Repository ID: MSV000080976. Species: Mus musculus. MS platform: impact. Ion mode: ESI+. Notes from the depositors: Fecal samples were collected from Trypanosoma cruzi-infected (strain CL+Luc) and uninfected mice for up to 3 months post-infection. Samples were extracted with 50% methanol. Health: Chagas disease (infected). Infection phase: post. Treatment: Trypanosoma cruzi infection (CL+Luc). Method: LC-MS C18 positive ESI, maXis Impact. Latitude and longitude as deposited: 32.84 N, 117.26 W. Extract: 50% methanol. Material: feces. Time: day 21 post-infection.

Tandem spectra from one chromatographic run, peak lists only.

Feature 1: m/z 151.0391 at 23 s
Top (over 50%): [86.9971, 105.0074]
High (20 to 50%): [123.0173, 128.0233, 146.0334]
Mid (5 to 20%): [68.9872, 82.0185, 96.9926, 100.0289, 118.0383]

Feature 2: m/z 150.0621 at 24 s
Top (over 50%): [86.9968, 105.0077, 123.0173]
High (20 to 50%): [68.9868, 84.0497, 118.0394, 128.0228, 146.0325]
Mid (5 to 20%): [100.0293, 106.0093]

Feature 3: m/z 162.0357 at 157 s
Top (over 50%): [116.0540, 144.0484]
High (20 to 50%): [89.0427, 134.0637]
Mid (5 to 20%): [107.0527, 117.0599, 133.0557, 143.0406, 145.0532, 146.0636]

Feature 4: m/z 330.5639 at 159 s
Top (over 50%): [162.0588]
High (20 to 50%): [282.0313]
Mid (5 to 20%): [163.0621, 208.0637, 220.0310, 238.0423, 254.0362, 256.0520, 264.0213, 300.0421]

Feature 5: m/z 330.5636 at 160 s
Top (over 50%): [162.0587]
High (20 to 50%): [282.0312]
Mid (5 to 20%): [163.0621, 208.0644, 220.0311, 238.0419, 254.0368, 256.0521, 264.0207, 300.0407]

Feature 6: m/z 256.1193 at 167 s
Top (over 50%): [234.9554]
High (20 to 50%): [162.0594, 252.9613]
Mid (5 to 20%): [158.9339, 169.9372, 216.9443, 235.9565, 236.9510, 253.9626, 256.1194]

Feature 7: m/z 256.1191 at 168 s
Top (over 50%): [234.9555]
High (20 to 50%): [252.9664]
Mid (5 to 20%): [84.0858, 120.0838, 162.0587, 216.9436, 235.9579, 236.9531, 253.9604, 256.1186]

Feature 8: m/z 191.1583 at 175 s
Top (over 50%): [191.1580]
Mid (5 to 20%): [149.1112, 150.1182]
Low (up to 5%): [116.0542, 137.1150, 146.0648, 162.0596, 163.1287]

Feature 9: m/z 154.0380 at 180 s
Top (over 50%): [128.0532, 146.0643]
Mid (5 to 20%): [89.0428, 105.0482, 117.0606, 129.0496, 130.0674, 132.0499, 145.0558]

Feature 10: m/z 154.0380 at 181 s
Top (over 50%): [128.0535, 146.0633]
High (20 to 50%): [129.0580, 130.0663, 132.0482]
Mid (5 to 20%): [117.0593, 118.0685, 144.0483, 145.0569, 147.0682]

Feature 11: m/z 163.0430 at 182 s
Top (over 50%): [116.0534, 144.0486]
High (20 to 50%): [89.0427]
Mid (5 to 20%): [117.0587, 128.0526, 129.0604, 132.0483, 134.0625, 145.0522, 146.0640]

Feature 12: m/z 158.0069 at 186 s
Top (over 50%): [128.0533, 129.0605, 146.0630]
High (20 to 50%): [130.0676, 132.0482]
Mid (5 to 20%): [102.0497, 106.9962, 118.0690, 133.0559, 144.0474]

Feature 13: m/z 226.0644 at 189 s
Top (over 50%): [174.9886, 184.9728]
High (20 to 50%): [156.9781]
Mid (5 to 20%): [122.9717, 123.0488, 138.9668, 149.0616, 166.9633, 172.0893, 187.0561]

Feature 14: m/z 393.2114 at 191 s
Top (over 50%): [393.2113]
Mid (5 to 20%): [86.1000, 110.0764, 120.0841, 129.1060, 136.0789, 146.0633, 216.0922, 240.0913, 300.1133]

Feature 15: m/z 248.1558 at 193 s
Top (over 50%): [155.1217, 225.0944]
Mid (5 to 20%): [84.0848, 91.0586, 107.0539, 112.1161, 113.0752, 131.0533, 210.0697, 226.0972]

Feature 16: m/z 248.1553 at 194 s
Top (over 50%): [155.1218, 225.0943]
High (20 to 50%): [84.0854, 112.1162]
Mid (5 to 20%): [107.0529, 113.0746, 120.0611, 210.0712, 223.0303, 226.0971]

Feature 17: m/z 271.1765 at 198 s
Top (over 50%): [107.0531, 150.0714]
High (20 to 50%): [84.0856, 112.1162, 135.0487, 155.1221, 163.0796, 191.0747]
Mid (5 to 20%): [165.0947, 206.1218]

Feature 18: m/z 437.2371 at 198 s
Top (over 50%): [437.2370]
High (20 to 50%): [305.1318]
Mid (5 to 20%): [269.1082, 287.1191]
Low (up to 5%): [86.1007, 110.0751, 246.0336, 256.1354, 368.8898, 378.8737]

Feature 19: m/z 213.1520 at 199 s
Top (over 50%): [135.1209]
High (20 to 50%): [93.0739]
Mid (5 to 20%): [79.0597, 84.9642, 91.0581, 95.0540, 97.0691, 107.0899, 133.1037, 195.0935]

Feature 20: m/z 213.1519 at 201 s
Top (over 50%): [135.1199]
High (20 to 50%): [84.9643, 93.0729]
Mid (5 to 20%): [79.0589, 91.0599, 105.0486, 105.0746, 107.0879, 133.1050, 195.0957]

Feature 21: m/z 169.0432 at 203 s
Top (over 50%): [84.9641]
Mid (5 to 20%): [79.0018, 102.9759, 116.0538, 120.9835, 144.0488, 145.0580, 148.0092, 148.0446, 162.0594]

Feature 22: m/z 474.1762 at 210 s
Top (over 50%): [474.1763]
High (20 to 50%): [206.1212]
Mid (5 to 20%): [137.0635, 236.1329, 455.2560, 472.2829]
Low (up to 5%): [207.1259, 250.1459, 324.2304, 472.1552]

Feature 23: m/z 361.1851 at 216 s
Top (over 50%): [289.1649, 361.1844]
Mid (5 to 20%): [290.1694]
Low (up to 5%): [120.0866, 159.0935]

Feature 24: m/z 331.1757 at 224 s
Top (over 50%): [259.1544, 331.1762]
Mid (5 to 20%): [238.0378, 260.1572, 271.0981, 280.0556]
Low (up to 5%): [146.0622, 201.1143, 259.0988]

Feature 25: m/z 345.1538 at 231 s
Top (over 50%): [273.1341, 345.1561]
Mid (5 to 20%): [84.0841, 86.1011, 120.0849, 183.1163, 274.1379, 275.1354, 287.1482, 343.1652]

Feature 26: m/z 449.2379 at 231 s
Top (over 50%): [377.2174, 449.2366]
Mid (5 to 20%): [120.0830, 159.0948, 308.1177, 345.1595, 361.1576, 365.1405, 365.1649, 378.2238]

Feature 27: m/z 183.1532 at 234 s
Top (over 50%): [72.0862]
Mid (5 to 20%): [120.9600, 174.9906, 176.9858]
Low (up to 5%): [97.9692, 113.9674, 138.9695, 156.9758]

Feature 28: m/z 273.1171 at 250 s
Top (over 50%): [162.1169, 181.9838, 199.9931]
High (20 to 50%): [85.0324, 163.9728, 218.0044, 234.9563]
Mid (5 to 20%): [144.1063, 252.9667, 265.1089]

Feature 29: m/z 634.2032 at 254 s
Top (over 50%): [536.2372]
High (20 to 50%): [537.2402]
Mid (5 to 20%): [534.2217, 538.2371, 554.2472]

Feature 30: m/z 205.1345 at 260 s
Top (over 50%): [164.0351, 173.0404]
High (20 to 50%): [182.0446]
Mid (5 to 20%): [107.0528, 150.0397, 155.0308, 159.0448, 171.0410, 179.0045, 197.0163]

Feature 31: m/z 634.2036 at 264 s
Top (over 50%): [536.2377]
High (20 to 50%): [537.2403]
Mid (5 to 20%): [534.2206, 538.2377, 554.2474]
Low (up to 5%): [522.2469]

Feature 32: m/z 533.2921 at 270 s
Top (over 50%): [408.2777, 533.2907]
High (20 to 50%): [126.0263]
Mid (5 to 20%): [85.0332, 142.9421, 144.1070, 247.1726, 372.1892, 407.2946, 409.2774]

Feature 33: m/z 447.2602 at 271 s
Top (over 50%): [375.2369, 447.2579]
High (20 to 50%): [376.2405]
Mid (5 to 20%): [124.0786, 140.1113, 445.2562]
Low (up to 5%): [253.1951]

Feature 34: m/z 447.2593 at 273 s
Top (over 50%): [375.2371, 447.2585]
High (20 to 50%): [376.2419]
Mid (5 to 20%): [445.2571]

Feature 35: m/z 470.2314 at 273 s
Top (over 50%): [345.1477]
High (20 to 50%): [346.1494]
Mid (5 to 20%): [156.0814, 180.1048, 287.1440, 327.1385, 347.1585, 351.1898, 369.1974, 468.3075]

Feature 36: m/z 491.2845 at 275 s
Top (over 50%): [419.2635, 491.2838]
Mid (5 to 20%): [351.1874, 369.1980, 420.2677, 489.3194]
Low (up to 5%): [120.0837, 247.0847, 387.2069]

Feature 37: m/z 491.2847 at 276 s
Top (over 50%): [419.2629, 491.2834]
Mid (5 to 20%): [351.1890, 369.1982, 420.2667, 489.3145]
Low (up to 5%): [421.2677]

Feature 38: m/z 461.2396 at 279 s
Top (over 50%): [389.2159, 461.2389]
Mid (5 to 20%): [84.0500, 130.0538, 148.0635, 331.2159, 390.2201, 403.2336, 458.3469, 459.2897]

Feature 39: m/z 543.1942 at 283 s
Top (over 50%): [401.1953, 445.2276, 543.1934]
High (20 to 50%): [402.1999, 525.1840]
Mid (5 to 20%): [427.2114, 443.3151, 446.2322, 463.2448, 541.3314]

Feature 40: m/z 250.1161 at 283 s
Top (over 50%): [182.0530]
High (20 to 50%): [134.0497]
Mid (5 to 20%): [105.0756, 133.1066, 152.0623, 165.0256, 194.0524]

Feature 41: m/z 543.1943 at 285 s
Top (over 50%): [355.2668, 447.2422, 527.1985]
High (20 to 50%): [401.1947, 411.2222, 429.2322, 443.3152, 445.2292, 509.1896, 543.1968]

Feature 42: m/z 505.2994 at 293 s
Top (over 50%): [433.2779, 505.3001]
High (20 to 50%): [355.2664]
Mid (5 to 20%): [373.2768, 434.2816]
Low (up to 5%): [356.2678, 411.2534, 435.2811, 503.3039]

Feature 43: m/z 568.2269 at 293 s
Top (over 50%): [527.2000]
High (20 to 50%): [411.2231, 429.2332, 447.2434, 471.3087, 509.1900, 528.2024, 545.2103, 553.2516]
Mid (5 to 20%): [465.2549]

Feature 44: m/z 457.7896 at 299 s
Top (over 50%): [389.2532]
High (20 to 50%): [355.2669]
Mid (5 to 20%): [145.1050, 149.1007, 159.1207, 161.1370, 390.2568, 429.2346, 431.2641, 447.2448]

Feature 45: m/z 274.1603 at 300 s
Top (over 50%): [215.1236, 224.1293]
High (20 to 50%): [93.0750, 105.0739, 119.0896, 145.1042, 159.1215, 200.1201, 206.1168, 233.1338]

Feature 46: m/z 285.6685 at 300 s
Top (over 50%): [215.1231, 224.1291]
High (20 to 50%): [206.1179, 233.1336]
Mid (5 to 20%): [105.0737, 159.1208, 197.1118, 200.1178, 269.1093, 271.1243]

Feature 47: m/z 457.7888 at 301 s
Top (over 50%): [389.2534]
High (20 to 50%): [355.2666, 447.2481]
Mid (5 to 20%): [135.1198, 145.1057, 147.1189, 149.1012, 159.1204, 429.2342, 431.2692]

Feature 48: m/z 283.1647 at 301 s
Top (over 50%): [206.1183, 215.1231, 224.1282]
High (20 to 50%): [159.1205, 161.1375, 187.1102, 200.1178, 233.1332, 271.1249]
Mid (5 to 20%): [196.0986]

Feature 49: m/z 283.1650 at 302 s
Top (over 50%): [215.1226, 224.1282]
High (20 to 50%): [159.1201, 206.1171, 233.1331]
Mid (5 to 20%): [105.0745, 187.1098, 196.0992, 200.1188, 269.1086]

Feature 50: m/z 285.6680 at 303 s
Top (over 50%): [215.1230, 224.1284]
High (20 to 50%): [206.1180, 233.1329]
Mid (5 to 20%): [105.0746, 159.1206, 187.1087, 197.1129, 200.1167, 269.1091]

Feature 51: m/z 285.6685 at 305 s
Top (over 50%): [215.1234, 224.1286]
High (20 to 50%): [206.1183, 233.1337]
Mid (5 to 20%): [105.0738, 159.1208, 161.1365, 187.1104, 197.1113, 200.1180]

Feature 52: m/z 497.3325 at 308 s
Top (over 50%): [131.0742]
High (20 to 50%): [103.0803, 149.0996, 159.1209, 337.2584, 447.2453, 465.2530, 466.3203]
Mid (5 to 20%): [355.2649, 448.2507]

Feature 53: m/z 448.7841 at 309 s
Top (over 50%): [447.2440]
High (20 to 50%): [355.2650, 429.2345]
Mid (5 to 20%): [124.0813, 159.1203, 161.1364, 356.2700, 430.2357, 445.2302, 446.2690]

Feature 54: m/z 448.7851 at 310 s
Top (over 50%): [447.2442]
High (20 to 50%): [355.2674, 429.2343]
Mid (5 to 20%): [135.1196, 140.1108, 145.1054, 147.1198, 159.1219, 161.1365, 445.2290]

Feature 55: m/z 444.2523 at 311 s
Top (over 50%): [138.0951, 251.1791]
High (20 to 50%): [122.0636]
Mid (5 to 20%): [130.0550, 139.0983, 140.1112, 161.1375, 207.1527, 429.2358, 444.2516]

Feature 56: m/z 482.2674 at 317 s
Top (over 50%): [176.1107, 289.1936, 335.1923, 353.2024]
High (20 to 50%): [158.1006, 188.1472, 317.1854]
Mid (5 to 20%): [169.1370, 290.1980, 336.1967]

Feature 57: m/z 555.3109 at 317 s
Top (over 50%): [555.3116]
High (20 to 50%): [457.3288]
Mid (5 to 20%): [85.0329, 119.0893, 130.0550, 144.1063, 189.1659, 333.2076, 455.3177, 553.2954]

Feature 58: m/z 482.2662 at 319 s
Top (over 50%): [176.1101, 289.1951, 335.1914, 353.2034]
High (20 to 50%): [158.1006, 188.1463, 317.1829, 336.1968]
Mid (5 to 20%): [169.1378, 354.2054]

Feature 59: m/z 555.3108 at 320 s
Top (over 50%): [555.3110]
High (20 to 50%): [130.0542, 333.2079]
Mid (5 to 20%): [85.0337, 144.1077, 189.1667, 334.2118, 455.3145, 457.3261, 553.2925]

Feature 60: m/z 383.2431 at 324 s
Top (over 50%): [350.3084, 383.2424]
High (20 to 50%): [346.2792, 363.3040, 367.3346]
Mid (5 to 20%): [121.1038, 135.0861, 151.0805, 163.0797, 275.2048]

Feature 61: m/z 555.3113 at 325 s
Top (over 50%): [555.3109]
High (20 to 50%): [85.0327, 333.2087]
Mid (5 to 20%): [119.0895, 122.0308, 130.0901, 144.1056, 189.1687, 203.1836, 334.2142]

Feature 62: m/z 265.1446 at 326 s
Top (over 50%): [224.1290]
High (20 to 50%): [107.0897, 170.0822, 183.0880, 206.1161, 215.1223, 233.1350]
Mid (5 to 20%): [91.0588, 149.1000, 169.0738]

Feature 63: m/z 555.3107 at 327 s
Top (over 50%): [555.3110]
High (20 to 50%): [131.0744, 333.2094, 455.3146]
Mid (5 to 20%): [85.0334, 130.0903, 189.1666, 454.3020, 456.3174, 553.2542]

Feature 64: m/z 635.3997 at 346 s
Top (over 50%): [635.3994]
Mid (5 to 20%): [563.3794, 564.3820]
Low (up to 5%): [536.2355, 565.3842]

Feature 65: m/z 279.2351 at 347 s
Top (over 50%): [95.0904, 224.1301, 225.1370]
High (20 to 50%): [105.0734, 130.0510, 147.1203, 170.0810, 177.0897, 234.1419, 271.1248]

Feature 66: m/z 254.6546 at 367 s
Top (over 50%): [91.0582, 93.0744, 95.0907, 105.0737, 107.0900, 109.1058, 133.1054, 170.0820, 217.0774, 225.1368]

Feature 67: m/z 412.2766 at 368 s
Top (over 50%): [357.2823]
High (20 to 50%): [358.2856]
Mid (5 to 20%): [107.0888, 133.1056, 135.1213, 147.1216, 149.1370, 161.1358, 215.1817, 247.1744]

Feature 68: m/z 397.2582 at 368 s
Top (over 50%): [397.2585]
Mid (5 to 20%): [357.2840]
Low (up to 5%): [95.0889, 121.1052, 147.1228, 149.1351, 175.1536, 195.1431, 215.1827, 339.2702]

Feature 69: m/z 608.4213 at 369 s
Top (over 50%): [357.2819]
High (20 to 50%): [358.2849, 449.2604, 467.2690]
Mid (5 to 20%): [431.2495, 447.2433, 450.2625, 468.2729]
Low (up to 5%): [247.1717, 448.2450]

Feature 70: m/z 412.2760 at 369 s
Top (over 50%): [357.2820]
High (20 to 50%): [358.2846]
Mid (5 to 20%): [107.0892, 109.1056, 121.1055, 135.1210, 147.1201, 161.1365, 201.1659, 215.1831]

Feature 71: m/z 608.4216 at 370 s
Top (over 50%): [357.2823]
High (20 to 50%): [358.2852, 449.2598, 467.2698]
Mid (5 to 20%): [359.2859, 431.2502, 447.2442, 450.2611, 465.2547, 468.2731]

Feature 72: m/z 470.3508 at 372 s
Top (over 50%): [470.3475]
High (20 to 50%): [85.0330, 277.2195, 447.2456]
Mid (5 to 20%): [121.1051, 135.1217, 361.2418, 431.2442, 449.2614, 468.2788]

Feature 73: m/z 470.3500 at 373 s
Top (over 50%): [470.3505]
High (20 to 50%): [85.0332, 277.2219]
Mid (5 to 20%): [95.0887, 121.1051, 135.1210, 379.2539, 431.2499, 447.2529, 449.2595]

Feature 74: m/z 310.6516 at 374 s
Top (over 50%): [266.0363]
High (20 to 50%): [220.0320, 238.0435, 240.0563, 248.0261]
Mid (5 to 20%): [145.1054, 202.0205, 222.0488, 230.0156, 284.0475]

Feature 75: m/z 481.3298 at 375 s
Top (over 50%): [481.3304]
Mid (5 to 20%): [306.2823, 353.2014, 432.2515, 437.2645, 450.2589, 479.2819]
Low (up to 5%): [397.2708, 431.2476, 468.2809]

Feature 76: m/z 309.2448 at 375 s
Top (over 50%): [266.0359]
High (20 to 50%): [220.0325, 222.0474, 238.0437, 240.0577, 248.0251]
Mid (5 to 20%): [123.0485, 199.1515, 204.0367, 230.0149]

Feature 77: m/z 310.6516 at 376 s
Top (over 50%): [266.0369]
High (20 to 50%): [220.0327, 238.0437, 240.0582, 248.0256]
Mid (5 to 20%): [147.1219, 202.0203, 222.0467, 230.0148, 284.0466]

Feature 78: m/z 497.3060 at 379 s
Top (over 50%): [497.3109]
High (20 to 50%): [461.2948]
Mid (5 to 20%): [133.1022, 201.1033, 353.1992, 367.2216, 385.2287, 449.2621, 461.7902, 495.3032]

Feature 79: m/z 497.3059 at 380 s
Top (over 50%): [497.3105]
High (20 to 50%): [461.2918]
Mid (5 to 20%): [109.1034, 333.2428, 335.1891, 353.1996, 367.2176, 385.2301, 461.7912, 495.3039]

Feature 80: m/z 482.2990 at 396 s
Top (over 50%): [482.2983]
High (20 to 50%): [446.2839]
Mid (5 to 20%): [135.1209]
Low (up to 5%): [149.0997, 230.1187, 308.3003, 333.2437, 351.2634]

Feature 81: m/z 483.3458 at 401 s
Top (over 50%): [483.3452]
Mid (5 to 20%): [481.3346]
Low (up to 5%): [135.1212, 149.1018, 308.3027, 446.2867, 481.2570, 481.2993]

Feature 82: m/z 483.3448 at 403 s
Top (over 50%): [483.3448]
Mid (5 to 20%): [481.2956]
Low (up to 5%): [353.1915, 441.3363, 446.2895]

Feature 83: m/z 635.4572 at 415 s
Top (over 50%): [355.2186]
High (20 to 50%): [337.2080]
Mid (5 to 20%): [261.1052, 338.2106, 356.2222, 373.2299, 635.4584]

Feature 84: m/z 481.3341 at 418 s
Top (over 50%): [481.3329]
High (20 to 50%): [104.1110, 184.0769]
Mid (5 to 20%): [125.0020, 165.0951, 181.0305, 224.0967, 240.1049, 317.2474, 479.3168]

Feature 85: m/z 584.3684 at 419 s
Top (over 50%): [584.3675]
High (20 to 50%): [548.3602]
Mid (5 to 20%): [131.0746, 548.8563, 549.3604]
Low (up to 5%): [141.0229, 189.1157, 201.0995, 230.1197, 259.1440]

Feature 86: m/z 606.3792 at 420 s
Top (over 50%): [606.3803]
High (20 to 50%): [570.3724]
Mid (5 to 20%): [131.0755, 199.0260, 217.0329, 570.8730, 571.3753, 603.3909]
Low (up to 5%): [603.3315, 604.3989]

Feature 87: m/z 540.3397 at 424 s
Top (over 50%): [540.3403]
Mid (5 to 20%): [504.3291]
Low (up to 5%): [117.0938, 131.0752, 361.1847, 504.8294, 505.3345, 511.3374, 512.3333, 538.3434]

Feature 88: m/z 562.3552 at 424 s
Top (over 50%): [562.3533]
Mid (5 to 20%): [526.3461]
Low (up to 5%): [117.0944, 123.1235, 131.0749, 175.1341, 429.3007, 526.8470, 533.3525, 533.8633]

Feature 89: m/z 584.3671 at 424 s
Top (over 50%): [584.3655]
Mid (5 to 20%): [548.3563, 548.8626]
Low (up to 5%): [117.0962, 131.0749, 175.1380, 299.1496, 549.3655, 549.8527, 555.3616]

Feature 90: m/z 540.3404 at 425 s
Top (over 50%): [540.3398]
Low (up to 5%): [117.0947, 131.0733, 175.1363, 504.3329, 504.8425, 505.3261, 511.3334, 511.8379, 535.3099]

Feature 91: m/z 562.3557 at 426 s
Top (over 50%): [562.3524]
Low (up to 5%): [131.0754, 175.1379, 281.2474, 347.1698, 405.2079, 430.2971, 526.3406, 526.8463, 527.3444]

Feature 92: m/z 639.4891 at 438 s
Top (over 50%): [339.2227, 357.2343, 375.2444]
High (20 to 50%): [639.4880]
Mid (5 to 20%): [321.2122, 340.2251, 358.2366, 376.2447, 635.9027, 636.4039]

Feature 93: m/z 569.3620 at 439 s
Top (over 50%): [569.3613]
Low (up to 5%): [103.0421, 117.0954, 131.0758, 175.1341, 361.1776, 419.2249, 477.2740, 533.3469, 540.3561]

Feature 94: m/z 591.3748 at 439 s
Top (over 50%): [591.3755]
Low (up to 5%): [117.0961, 151.0804, 299.1463, 347.1706, 405.2152, 521.2926, 555.3561, 555.8687, 562.3759]

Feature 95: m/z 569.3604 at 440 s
Top (over 50%): [569.3613]
Low (up to 5%): [117.0940, 157.1245, 313.2024, 419.2282, 533.3545, 533.8503, 535.3163, 540.3688, 540.8629]

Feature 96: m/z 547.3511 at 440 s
Top (over 50%): [547.3482]
Low (up to 5%): [104.1110, 117.0951, 131.0751, 184.0766, 345.2396, 487.2894, 488.2954, 505.3250, 511.3539]

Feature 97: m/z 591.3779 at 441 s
Top (over 50%): [591.3736]
Low (up to 5%): [103.0416, 131.0746, 151.0774, 175.1381, 555.3667, 555.8663, 562.3754, 562.8693]

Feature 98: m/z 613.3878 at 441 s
Top (over 50%): [613.3878]
Low (up to 5%): [117.0951, 142.9445, 175.1368, 507.2730, 577.3836, 584.3795]

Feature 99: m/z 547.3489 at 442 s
Top (over 50%): [547.3479]
Mid (5 to 20%): [184.0738, 487.2786]
Low (up to 5%): [104.1105, 117.0944, 341.3082, 375.2101, 433.2223, 488.2815, 545.3610]

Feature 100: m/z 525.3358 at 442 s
Top (over 50%): [184.0767, 525.3338]
Mid (5 to 20%): [104.1114, 125.0021, 185.0793, 341.3080, 496.3366]
Low (up to 5%): [489.8314, 506.3606]

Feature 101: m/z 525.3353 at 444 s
Top (over 50%): [184.0764, 525.3344]
Mid (5 to 20%): [104.1103, 185.0826, 341.3063, 506.3543]
Low (up to 5%): [142.9423, 342.3143, 522.3032]

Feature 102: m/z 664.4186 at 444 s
Top (over 50%): [664.4210]
Mid (5 to 20%): [131.0749, 343.2210, 346.2767, 365.2080, 628.4132, 628.9165, 661.4669]
Low (up to 5%): [339.2234, 662.5056]

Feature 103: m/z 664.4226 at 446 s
Top (over 50%): [664.4209]
Mid (5 to 20%): [131.0731, 343.2199, 345.2417, 628.4133, 628.9185, 629.4155, 661.4725]
Low (up to 5%): [132.0791, 133.0896]

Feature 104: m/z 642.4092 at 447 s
Top (over 50%): [642.4076]
Mid (5 to 20%): [339.2195, 345.2411, 357.2342, 358.2360, 375.2430, 469.3625]
Low (up to 5%): [131.0738, 165.0958, 606.4045]

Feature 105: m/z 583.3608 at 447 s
Top (over 50%): [583.3575]
High (20 to 50%): [279.2352, 547.3506]
Mid (5 to 20%): [131.0742, 261.2237, 280.2358, 297.2438, 547.8534]
Low (up to 5%): [95.0897, 548.3467]

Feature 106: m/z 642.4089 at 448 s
Top (over 50%): [642.4093]
Mid (5 to 20%): [131.0735, 339.2242, 357.2318, 469.3672]
Low (up to 5%): [117.0956, 165.0954, 343.2248, 375.2456, 606.8998]

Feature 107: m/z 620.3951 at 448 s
Top (over 50%): [620.3953]
Mid (5 to 20%): [584.3859]
Low (up to 5%): [117.0944, 131.0759, 175.1362, 321.2454, 323.2554, 371.2179, 584.8928, 591.3898]

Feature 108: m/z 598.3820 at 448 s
Top (over 50%): [598.3818]
Low (up to 5%): [117.0947, 131.0744, 164.9280, 175.1366, 265.2571, 299.2660, 562.3670, 562.8807, 594.8458]

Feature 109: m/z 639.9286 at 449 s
Top (over 50%): [117.0958, 131.0760, 175.1355, 355.2201, 357.2299]
High (20 to 50%): [339.2249, 343.2231, 373.2245, 449.2387, 613.4066]

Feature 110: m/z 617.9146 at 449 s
Top (over 50%): [103.0408, 117.0952, 131.0735, 175.1368, 321.2411, 584.8895, 585.3788, 591.3980, 614.4073, 616.3564]

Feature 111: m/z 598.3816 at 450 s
Top (over 50%): [598.3824]
Low (up to 5%): [103.0438, 117.0966, 131.0718, 175.1350, 233.1764, 562.3673, 562.8760, 569.3782, 569.8785]

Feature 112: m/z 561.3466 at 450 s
Top (over 50%): [561.3478]
High (20 to 50%): [525.3384, 525.8363]
Mid (5 to 20%): [131.0738, 496.3185, 526.3448, 559.3549]
Low (up to 5%): [558.8358]

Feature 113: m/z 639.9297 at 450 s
Top (over 50%): [117.0970, 175.1379, 636.4250]
High (20 to 50%): [103.0417, 131.0743, 165.0951, 333.1591, 607.4179, 613.4046, 636.9214]

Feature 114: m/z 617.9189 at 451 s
Top (over 50%): [117.0955, 175.1368, 584.3919, 591.3962, 591.8928]
High (20 to 50%): [233.1784, 347.1704, 405.2159, 614.4071, 614.8989]

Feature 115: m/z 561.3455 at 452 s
Top (over 50%): [561.3474]
High (20 to 50%): [525.3373]
Mid (5 to 20%): [525.8405, 526.3501]
Low (up to 5%): [131.0735, 496.3245, 525.1881, 532.3419, 532.8466, 559.3550]

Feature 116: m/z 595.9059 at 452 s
Top (over 50%): [103.0429, 117.0971, 175.1348, 361.1834, 562.3748, 569.3809, 569.8887]
High (20 to 50%): [389.2583, 592.9078, 593.3561]

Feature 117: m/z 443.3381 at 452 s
Top (over 50%): [443.3375]
Mid (5 to 20%): [165.0969]
Low (up to 5%): [149.0998, 441.3261]

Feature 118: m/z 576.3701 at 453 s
Top (over 50%): [576.3685]
Low (up to 5%): [99.0833, 103.0421, 117.0971, 233.1790, 375.2011, 540.3597, 547.3587, 549.3306]
